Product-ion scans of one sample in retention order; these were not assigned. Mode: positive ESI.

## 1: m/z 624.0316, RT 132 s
622.028 100
540.004 14
477.988 5

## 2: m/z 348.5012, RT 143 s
251.077 62
234.135 85
226.115 100
212.980 62
187.114 66
183.060 60
173.131 98
169.011 65
129.099 89
115.086 63

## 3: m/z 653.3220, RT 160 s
653.323 100
647.293 21
360.147 18
277.113 18
274.100 16
259.104 19
203.104 18
185.090 22
175.118 28
120.078 28

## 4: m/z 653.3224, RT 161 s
653.320 100
635.314 15
471.228 13
259.140 12
259.110 12
221.128 11
209.089 22
136.064 12
120.081 21
110.068 13

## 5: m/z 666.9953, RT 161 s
623.030 24
622.025 100
540.007 11
477.982 6
475.990 7
331.128 6
298.110 6
241.081 9
185.088 6
152.054 6

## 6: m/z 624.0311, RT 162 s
622.029 100
540.005 11
477.988 5

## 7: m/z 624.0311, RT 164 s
622.029 100
540.005 11
477.988 5

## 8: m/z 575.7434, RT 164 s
356.177 24
239.108 20
235.085 23
187.143 100
175.123 29
171.059 20
167.094 21
162.102 33
129.102 45
110.071 30

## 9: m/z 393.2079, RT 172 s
393.209 100
347.188 11
325.149 13
311.165 15
307.132 15
201.119 12
136.061 20
129.101 13
120.079 22
110.071 18

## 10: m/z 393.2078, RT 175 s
393.208 100
360.187 8
329.173 7
327.157 12
269.114 6
255.068 7
171.063 6
129.102 6
120.081 10
110.071 12

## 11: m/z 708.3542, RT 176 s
602.022 26
442.223 26
313.184 30
240.128 32
240.099 28
217.081 28
216.131 30
187.072 29
159.077 30
129.102 100

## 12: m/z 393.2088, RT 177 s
393.207 100
327.162 12
311.167 10
309.143 11
307.133 12
277.129 9
209.098 8
199.113 9
159.091 9
110.068 11

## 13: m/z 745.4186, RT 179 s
745.418 100
622.021 8
617.362 10
603.048 8
486.263 10
481.271 10
461.276 8
342.142 8
253.164 25
248.117 14

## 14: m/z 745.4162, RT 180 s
745.417 100
727.405 10
617.358 12
470.307 10
453.275 10
399.233 15
253.166 14
248.125 10
243.128 13
225.123 11

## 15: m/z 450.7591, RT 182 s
275.172 32
229.117 32
215.100 27
201.122 34
187.107 17
175.118 17
147.075 21
136.074 18
130.048 18
129.101 100

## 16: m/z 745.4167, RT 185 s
745.416 100
728.400 4
618.361 5
399.233 12
382.205 7
254.164 5
253.166 24
248.121 8
226.125 4
225.121 9

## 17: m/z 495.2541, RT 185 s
361.193 39
235.120 67
212.136 49
203.102 100
185.092 46
155.082 62
130.085 41
129.101 40
127.085 49
120.080 52

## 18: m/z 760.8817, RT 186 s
541.292 55
444.242 19
413.165 68
360.138 34
342.129 100
241.080 33
240.134 39
213.084 20
169.095 42
141.102 22

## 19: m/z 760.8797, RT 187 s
541.295 48
444.241 29
413.165 69
360.137 23
343.130 23
342.128 100
241.079 29
240.133 41
213.086 24
169.096 25

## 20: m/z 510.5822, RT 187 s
488.275 47
365.189 30
199.106 35
175.119 92
169.095 50
158.090 33
157.131 32
136.075 100
120.080 29
110.071 49

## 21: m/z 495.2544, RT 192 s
389.189 24
361.198 36
235.119 35
207.123 18
203.102 100
185.090 26
173.128 22
166.065 20
155.081 28
110.070 23

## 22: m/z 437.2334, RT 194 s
437.233 100
226.116 5
225.156 5
171.075 6
170.063 6
147.113 6
129.099 12
120.082 6
110.070 8
91.056 6

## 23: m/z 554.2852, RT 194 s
407.151 19
336.118 19
258.145 18
256.163 22
185.127 68
157.133 100
143.082 24
136.075 23
129.101 33
129.065 15

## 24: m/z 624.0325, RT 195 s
622.029 100
540.005 11
477.988 4

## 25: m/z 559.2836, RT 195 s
500.226 21
472.228 16
266.111 43
250.118 22
204.104 17
203.101 100
185.094 28
136.077 16
129.102 20
110.072 15

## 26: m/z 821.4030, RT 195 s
640.366 30
622.022 26
472.269 30
413.163 35
342.127 100
300.127 27
296.116 29
259.091 29
241.085 49
213.083 57

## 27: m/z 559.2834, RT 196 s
500.223 20
306.665 19
266.111 19
213.082 18
204.103 27
203.103 100
185.092 29
129.101 37
120.080 18
110.070 31

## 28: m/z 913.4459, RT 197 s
913.446 100
896.430 8
565.275 10
564.270 15
407.200 21
350.182 34
340.152 8
204.082 7
156.078 7
138.054 7

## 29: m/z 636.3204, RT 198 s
340.161 10
283.140 11
265.126 11
235.118 14
204.106 16
203.102 100
185.090 14
155.080 34
127.086 12
110.071 10

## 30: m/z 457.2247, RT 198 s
375.198 22
201.122 64
183.111 34
175.117 44
173.089 26
158.091 21
156.100 28
155.080 26
136.074 100
120.078 46

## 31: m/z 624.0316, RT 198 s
622.029 100
540.005 12
477.988 4

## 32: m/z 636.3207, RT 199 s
389.188 9
340.161 12
318.129 12
283.140 10
265.128 10
203.101 100
185.091 11
155.081 26
127.086 18
110.071 8

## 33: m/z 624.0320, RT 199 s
622.029 100
540.004 12
477.987 5

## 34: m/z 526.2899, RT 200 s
357.252 13
302.131 13
245.167 16
244.166 100
222.124 15
217.081 19
197.164 19
189.085 16
147.111 39
129.101 49

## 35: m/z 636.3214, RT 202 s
318.128 9
283.139 9
235.118 10
226.117 9
204.104 11
203.102 100
185.091 12
155.081 25
127.085 22
110.070 8

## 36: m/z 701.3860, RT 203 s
290.101 30
245.168 33
244.165 100
226.155 56
225.114 25
218.084 35
217.081 33
147.111 31
129.102 100
110.070 34

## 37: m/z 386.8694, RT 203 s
246.089 27
244.164 71
227.102 46
226.155 25
215.086 27
199.107 64
185.091 47
147.114 56
129.100 100
104.051 36

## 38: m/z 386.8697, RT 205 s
358.135 52
246.087 62
244.165 84
233.095 43
227.102 100
200.138 35
199.106 94
167.080 35
147.111 85
129.102 97

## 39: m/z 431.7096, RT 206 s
260.199 29
246.085 33
227.101 100
200.135 48
199.107 92
167.082 29
147.111 71
129.101 49
110.068 42
104.053 45

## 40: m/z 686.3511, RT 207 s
244.128 32
231.096 49
211.143 32
203.100 65
183.148 100
173.124 29
168.064 28
140.070 42
129.101 45
110.069 31

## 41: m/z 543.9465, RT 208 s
471.330 56
306.143 34
284.123 64
240.132 37
226.152 100
213.086 85
201.123 44
129.101 55
127.087 36
127.050 37

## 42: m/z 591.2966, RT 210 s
325.013 7
310.001 6
308.999 30
308.004 9
307.000 100
235.117 9
185.089 9
129.101 10
120.079 12
116.070 6

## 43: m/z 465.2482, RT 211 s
284.121 25
244.163 100
215.104 25
201.121 27
187.108 80
173.056 28
147.110 43
141.103 24
129.100 45
127.051 40

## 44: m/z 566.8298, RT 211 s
285.019 77
231.097 13
230.114 11
216.133 9
201.122 20
173.128 26
157.015 10
156.011 100
129.102 15
108.044 9

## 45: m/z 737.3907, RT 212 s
737.392 31
513.301 23
415.234 14
414.233 44
357.251 14
301.149 31
283.138 30
244.164 100
147.111 14
129.102 68

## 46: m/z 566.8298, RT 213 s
287.015 9
286.021 5
285.019 100
231.096 7
230.111 7
201.122 7
173.127 16
156.010 94
129.102 8
108.044 10

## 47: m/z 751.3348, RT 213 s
383.224 30
301.184 16
244.165 19
216.145 12
215.138 44
187.143 100
161.091 16
147.114 12
129.101 29
110.070 18

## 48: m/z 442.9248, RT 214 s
441.243 37
344.192 100
330.167 30
257.160 18
248.162 39
237.121 18
217.082 67
215.140 19
189.085 49
129.102 36

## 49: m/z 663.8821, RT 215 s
663.881 100
624.948 33
622.026 69
420.226 39
285.017 46
266.183 37
248.161 56
156.011 58
147.111 69
129.101 79

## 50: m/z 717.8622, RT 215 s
355.158 14
244.127 12
240.135 14
226.117 26
213.087 16
209.092 16
201.090 12
185.090 16
129.102 100
102.054 11

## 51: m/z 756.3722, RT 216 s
756.379 21
244.129 21
240.133 52
216.132 28
213.083 29
209.093 22
185.091 21
169.099 24
156.009 26
129.101 100

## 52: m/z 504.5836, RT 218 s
338.141 42
301.183 34
215.138 37
187.145 100
177.101 42
136.074 45
132.100 33
129.102 95
120.080 71
110.072 38

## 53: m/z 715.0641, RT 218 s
585.253 21
244.126 17
240.132 17
226.117 28
216.133 17
215.137 13
213.087 28
203.087 13
183.149 15
129.102 100

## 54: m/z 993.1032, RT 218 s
373.169 11
355.160 9
313.185 10
258.144 8
258.107 10
244.128 29
240.134 17
226.118 27
213.086 12
129.102 100

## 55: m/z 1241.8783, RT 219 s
1241.880 100
1238.688 22
1102.248 20
995.006 22
386.166 18
373.175 23
244.128 22
226.116 41
130.105 19
129.104 43

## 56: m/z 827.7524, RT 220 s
258.107 10
244.128 15
240.133 21
226.118 25
217.081 10
213.086 16
185.091 11
183.148 11
129.102 100
102.054 10

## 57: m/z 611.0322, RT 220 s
494.813 26
330.200 34
226.116 100
198.124 27
187.142 34
186.089 27
175.118 32
129.101 55
129.065 25
110.071 53

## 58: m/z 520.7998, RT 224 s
414.200 39
413.197 67
248.158 41
217.080 61
197.126 50
183.151 38
169.132 45
155.080 82
129.102 34
127.086 100

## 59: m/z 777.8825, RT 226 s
387.150 51
316.113 100
288.119 34
245.075 66
244.090 28
227.066 84
201.083 18
187.071 34
143.117 24
133.061 30

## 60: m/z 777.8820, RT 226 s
387.149 35
316.112 100
288.118 32
258.108 22
245.075 42
244.091 22
227.065 81
215.101 20
143.116 27
133.060 22

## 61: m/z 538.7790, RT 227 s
260.192 21
244.127 32
226.115 17
216.130 17
215.140 24
213.087 30
136.075 17
130.050 16
129.102 100
110.070 20

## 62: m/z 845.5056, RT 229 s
845.506 100
586.313 18
568.306 20
515.281 21
497.263 23
402.265 16
331.233 19
260.197 22
209.099 15
129.101 32

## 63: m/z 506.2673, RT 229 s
276.169 23
251.097 23
201.123 26
157.095 24
139.051 24
136.074 37
129.101 100
120.078 22
112.084 28
110.070 99

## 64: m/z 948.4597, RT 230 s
700.336 11
502.179 12
388.154 15
387.151 67
317.116 16
316.112 100
301.149 20
288.118 39
245.075 43
227.066 26

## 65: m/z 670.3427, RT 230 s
623.034 30
622.032 58
265.117 35
238.128 38
237.122 100
173.126 28
169.095 46
155.079 32
136.074 39
129.102 35

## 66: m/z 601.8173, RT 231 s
447.228 18
255.112 17
214.118 32
186.122 100
175.122 16
169.097 24
141.101 23
136.075 23
120.080 19
112.085 18

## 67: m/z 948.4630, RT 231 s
387.150 65
317.116 21
316.113 100
301.150 12
298.101 13
288.116 25
245.077 21
227.065 39
187.070 13
169.096 10

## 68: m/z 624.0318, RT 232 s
622.029 100
540.005 13
477.988 6

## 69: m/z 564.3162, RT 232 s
493.295 44
492.786 50
492.289 61
284.158 34
248.160 71
197.124 33
169.133 53
129.101 100
110.070 36
102.054 35

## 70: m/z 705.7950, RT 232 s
244.129 27
240.132 28
230.149 17
226.119 32
213.084 26
207.115 27
197.128 17
187.069 17
129.101 100
102.053 16

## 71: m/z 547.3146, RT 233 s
490.260 60
361.219 40
325.184 63
229.117 46
226.118 100
201.122 38
198.124 41
175.118 38
171.111 31
129.102 61

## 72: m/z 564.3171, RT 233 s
492.791 43
395.191 42
315.163 37
217.080 99
213.088 54
197.128 54
169.095 51
155.116 41
129.102 100
127.088 40

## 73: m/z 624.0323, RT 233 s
622.029 100
558.014 4
540.005 11
477.988 5

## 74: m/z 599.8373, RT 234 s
526.284 61
492.794 60
492.289 90
413.199 73
298.138 45
248.160 60
209.100 44
198.087 58
169.133 88
127.086 100

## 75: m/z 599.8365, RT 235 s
492.793 63
492.293 79
330.164 77
248.159 91
217.080 58
169.132 64
155.081 100
147.112 58
129.102 87
127.086 68

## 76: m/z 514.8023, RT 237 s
473.272 80
358.209 54
251.119 72
233.162 44
186.123 68
185.091 85
183.148 73
157.096 52
129.102 100
120.080 66

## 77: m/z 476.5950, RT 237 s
312.202 30
213.086 40
187.107 31
181.132 27
175.122 36
147.075 32
130.103 31
129.102 100
120.079 51
110.068 38

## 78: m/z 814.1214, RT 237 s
764.361 36
387.148 42
340.131 33
214.081 33
173.093 48
172.069 33
157.058 57
145.060 38
136.077 33
129.101 100

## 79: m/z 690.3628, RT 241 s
540.002 49
353.215 48
254.149 100
217.079 49
189.086 51
171.077 50
155.081 73
129.102 83
120.080 49
110.071 76

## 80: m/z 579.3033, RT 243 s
472.274 65
387.151 52
325.222 66
283.172 41
226.155 68
215.103 53
187.107 54
136.074 41
129.101 100
110.068 33

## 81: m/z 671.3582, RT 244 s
657.389 60
587.293 65
457.278 64
427.766 59
204.131 82
197.126 62
173.129 90
169.134 100
129.101 77
120.081 59

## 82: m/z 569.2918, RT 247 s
472.182 13
240.132 19
217.089 16
201.122 14
155.081 17
147.114 14
136.076 14
129.102 100
120.079 19
110.072 30

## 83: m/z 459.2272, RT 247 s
400.161 17
257.138 19
237.122 83
235.117 39
225.099 18
207.123 23
166.060 27
136.075 71
120.080 63
110.071 100

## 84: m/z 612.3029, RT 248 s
265.117 22
238.126 19
237.123 100
235.117 34
166.061 13
147.113 17
136.074 21
129.101 14
120.081 14
110.071 32

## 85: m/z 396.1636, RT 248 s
303.144 46
269.105 16
234.105 17
199.105 65
143.123 15
129.102 23
120.079 14
115.959 15
110.071 100
104.052 30

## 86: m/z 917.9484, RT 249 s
917.950 66
785.392 28
712.358 44
711.855 55
589.329 29
265.117 100
237.121 38
235.118 42
129.101 31
120.079 32

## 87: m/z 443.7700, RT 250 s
272.161 43
260.195 42
223.105 32
201.123 73
173.127 100
172.071 40
147.112 51
144.077 49
130.086 39
129.101 66

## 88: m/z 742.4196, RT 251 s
641.360 49
640.363 64
517.302 74
229.118 84
228.167 52
226.119 85
205.118 75
202.124 44
201.122 81
129.102 100

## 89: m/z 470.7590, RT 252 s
446.258 23
248.160 20
233.163 22
207.113 12
199.106 16
181.096 18
171.112 12
129.102 13
121.082 16
120.080 100

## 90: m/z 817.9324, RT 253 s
612.333 41
444.245 46
431.174 34
413.167 84
360.139 53
342.128 100
282.181 29
211.144 32
183.148 31
129.100 30

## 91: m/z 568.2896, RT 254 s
471.316 32
226.151 46
219.075 27
215.097 29
196.141 23
191.081 37
143.079 29
136.072 100
129.099 52
113.068 24

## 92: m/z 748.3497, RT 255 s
564.255 13
507.234 10
396.207 13
318.115 17
283.128 16
226.109 11
204.097 11
203.094 100
172.101 9
155.075 9

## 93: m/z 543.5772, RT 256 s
284.127 77
275.114 31
272.161 40
256.134 89
216.132 26
215.130 100
159.084 45
156.070 74
125.065 43
110.067 66

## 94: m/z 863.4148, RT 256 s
453.224 20
373.194 23
325.172 21
272.149 43
258.099 14
211.135 19
201.114 76
183.141 23
174.123 19
173.121 100

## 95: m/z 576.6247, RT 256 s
340.110 30
283.165 39
226.144 71
213.081 32
212.094 30
183.106 67
173.121 38
155.075 42
129.098 100
120.078 47

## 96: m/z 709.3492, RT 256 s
240.127 41
226.145 38
226.111 38
211.133 37
185.083 58
183.141 51
173.123 47
136.071 34
129.096 100
110.065 46

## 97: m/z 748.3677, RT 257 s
730.372 6
564.265 12
396.216 11
318.123 11
283.134 10
226.115 10
204.101 8
203.099 100
185.088 7
172.105 9

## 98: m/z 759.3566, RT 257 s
759.358 28
658.811 20
564.266 15
459.709 21
459.206 26
445.211 15
411.142 15
318.122 23
203.098 100
172.103 14

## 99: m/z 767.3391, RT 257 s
767.337 66
669.298 34
667.295 36
666.796 72
666.291 100
630.801 41
630.300 60
594.784 29
203.099 25
129.098 25

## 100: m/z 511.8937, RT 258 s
453.190 97
366.206 44
341.137 43
269.155 66
197.125 62
172.103 50
155.078 100
129.099 46
127.082 45
110.070 60

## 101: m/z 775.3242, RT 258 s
775.321 80
674.778 59
674.282 50
638.782 45
567.253 47
475.675 46
461.176 100
203.099 100
197.124 47
129.100 77

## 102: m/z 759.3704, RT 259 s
759.368 24
658.322 19
459.715 21
459.213 39
445.218 20
411.146 18
283.139 19
226.117 19
203.102 100
185.092 22

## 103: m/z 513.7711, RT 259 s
463.263 55
453.197 54
373.199 47
366.211 61
269.160 40
172.109 44
155.080 100
129.102 47
127.086 59
110.072 56

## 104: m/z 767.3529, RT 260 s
767.349 46
667.302 38
666.808 38
666.304 82
631.319 37
630.813 28
630.313 100
169.132 30
129.100 89
120.078 49

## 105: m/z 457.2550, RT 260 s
235.108 62
226.153 47
213.086 45
191.082 39
185.090 47
147.112 41
143.080 100
129.102 62
120.082 44
110.071 86

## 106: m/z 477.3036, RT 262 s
397.204 46
308.183 29
284.121 100
227.172 56
218.151 29
213.092 33
201.123 32
199.179 47
129.101 61
120.080 40

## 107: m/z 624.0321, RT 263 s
622.029 100
540.005 11
477.988 5

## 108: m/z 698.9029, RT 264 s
513.269 24
325.186 22
247.128 27
229.117 100
228.168 24
226.116 53
201.121 33
183.112 34
181.097 21
129.101 45

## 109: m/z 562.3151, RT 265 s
550.332 10
338.179 15
299.173 15
276.132 14
242.081 10
239.148 10
186.088 14
165.102 46
158.092 13
120.080 100

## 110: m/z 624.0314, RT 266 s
622.029 100
558.014 4
540.005 12
477.989 5

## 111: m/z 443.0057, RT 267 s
283.174 26
226.152 45
213.086 70
201.122 100
191.084 26
185.091 26
173.127 24
155.081 25
143.081 57
129.101 93

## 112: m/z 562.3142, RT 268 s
226.153 34
217.082 39
213.084 35
195.091 31
187.104 40
165.104 53
143.078 41
129.101 85
120.080 100
110.070 58

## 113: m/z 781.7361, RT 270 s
605.279 58
498.271 72
427.231 61
356.190 57
285.155 100
246.120 66
218.112 61
214.118 88
156.076 67
129.101 79

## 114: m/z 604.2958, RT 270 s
301.187 53
284.138 100
275.125 58
256.143 73
201.123 67
173.127 60
159.090 95
156.078 75
129.103 65
120.082 62

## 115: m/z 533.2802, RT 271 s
499.260 82
482.237 50
386.176 43
284.138 62
275.127 94
256.146 76
254.118 59
136.075 44
125.070 56
110.070 100

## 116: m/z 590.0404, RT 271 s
451.203 24
284.137 43
256.142 45
225.097 24
159.089 39
156.077 100
130.064 58
129.101 44
129.065 24
110.071 40

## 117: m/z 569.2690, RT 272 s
265.118 27
237.122 100
235.118 46
226.156 18
195.086 23
193.099 25
136.074 37
120.080 36
111.074 17
110.071 34

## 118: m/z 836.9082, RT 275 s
344.155 45
284.128 28
216.096 100
183.148 25
181.059 22
178.096 25
156.076 73
129.102 23
110.070 42
105.065 42

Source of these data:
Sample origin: Homo sapiens
MS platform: maXis
Sample: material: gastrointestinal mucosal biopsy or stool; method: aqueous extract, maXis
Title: Human dataset
